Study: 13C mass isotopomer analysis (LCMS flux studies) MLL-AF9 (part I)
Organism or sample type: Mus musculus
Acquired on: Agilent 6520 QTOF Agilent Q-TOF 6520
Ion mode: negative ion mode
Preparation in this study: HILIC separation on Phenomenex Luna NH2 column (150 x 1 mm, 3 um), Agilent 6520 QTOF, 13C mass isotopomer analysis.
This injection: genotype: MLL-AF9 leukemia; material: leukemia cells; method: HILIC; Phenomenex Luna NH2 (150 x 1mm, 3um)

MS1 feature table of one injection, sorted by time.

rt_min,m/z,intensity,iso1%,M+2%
14.04,380.908,1.8e3,-,-
14.04,422.109,1.4e3,-,-
14.04,486.250,1.3e3,-,-
14.06,259.920,5.6e3,-,-
14.06,260.918,4.1e3,-,-
14.06,618.233,3.6e3,-,-
14.06,198.953,2.3e3,-,-
14.06,429.055,1.8e3,-,-
14.06,260.087,1.7e3,-,-
14.06,163.838,1.3e3,-,-
14.06,147.011,1.2e3,-,-
14.08,470.254,2.7e3,31,-
14.08,489.271,1.7e3,-,-
14.08,981.027,1.4e3,-,-
14.08,333.104,1.3e3,-,-
14.08,635.339,1.3e3,-,-
14.09,569.270,1.8e3,81,-
14.09,248.043,1.6e3,-,-
14.09,304.117,1.3e3,-,-
14.11,487.278,2.8e3,-,-
14.11,157.122,2.4e3,-,-
14.13,465.147,1.7e3,-,-
14.13,795.548,1.4e3,-,-
14.13,288.066,1.4e3,-,-
14.14,261.055,2.1e3,-,-
14.16,621.331,1.4e3,-,-
14.18,271.155,2.1e3,-,-
14.18,518.978,1.9e3,-,-
14.18,595.317,1.7e3,-,-
14.18,431.175,1.3e3,-,-
14.19,628.119,1.8e3,-,-
14.21,271.103,3.8e3,-,-
14.21,311.096,1.8e3,-,-
14.24,329.927,1.7e3,-,-
14.26,171.076,4.5e3,-,-
14.26,401.096,2.4e3,-,-
14.26,331.100,2.0e3,-,-
14.26,584.168,1.8e3,-,-
14.26,124.005,1.4e3,-,-
14.28,78.959,5.6e3,-,-
14.28,239.033,5.6e3,-,-
14.28,260.087,3.8e3,-,-
14.28,246.019,2.8e3,-,-
14.28,182.058,1.5e3,-,-
14.29,171.006,3.6e3,-,-
14.29,197.807,2.1e3,-,-
14.29,277.938,1.3e3,-,-
14.31,296.012,1.8e3,-,-
14.33,122.985,2.7e3,-,-
14.33,327.032,2.2e3,25,-
14.33,529.283,1.4e3,-,-
14.34,644.314,6.1e3,71,-
14.34,347.090,1.5e3,-,-
14.36,246.022,2.5e3,-,-
14.36,371.243,2.3e3,-,-
14.36,210.931,2.1e3,-,-
14.38,630.298,3.3e3,59,-
14.38,465.142,1.8e3,-,-
14.38,304.063,1.3e3,-,-
14.39,162.837,2.0e3,-,-
14.39,276.928,1.9e3,-,-
14.39,271.158,1.6e3,-,-
14.39,167.997,1.5e3,-,-
14.39,136.935,1.4e3,-,-
14.39,762.847,1.3e3,114,-
14.41,727.279,4.3e3,53,-
14.41,343.212,3.0e3,-,-
14.41,435.253,1.7e3,-,-
14.41,997.009,1.6e3,-,-
14.41,432.233,1.5e3,-,-
14.43,411.241,3.1e3,-,-
14.43,685.350,2.8e3,48,-
14.43,930.409,2.5e3,53,-
14.43,470.276,2.5e3,-,-
14.43,471.285,2.4e3,-,-
14.43,715.334,1.6e3,-,-
14.44,437.265,5.0e3,25,-
14.44,776.382,4.0e3,41,29
14.44,457.264,2.2e3,-,-
14.44,417.213,1.9e3,-,-
14.44,819.343,1.9e3,49,-
14.44,439.272,1.7e3,-,-
14.44,473.242,1.7e3,-,-
14.44,603.787,1.6e3,-,-
14.44,545.274,1.5e3,-,-
14.44,514.285,1.4e3,-,-
14.46,919.416,4.7e3,52,-
14.46,859.370,3.6e3,53,-
14.46,505.263,3.4e3,31,-
14.46,689.317,2.1e3,79,-
14.46,921.449,1.2e3,-,-
14.48,702.339,2.5e3,43,41
14.48,511.126,1.9e3,-,-
14.49,198.087,3.4e3,-,-
14.49,179.045,3.0e3,-,-
14.49,315.179,2.7e3,-,-
14.49,913.389,2.5e3,-,-
14.49,216.098,2.0e3,-,-
14.49,429.231,1.5e3,-,-
14.49,673.087,1.5e3,-,-
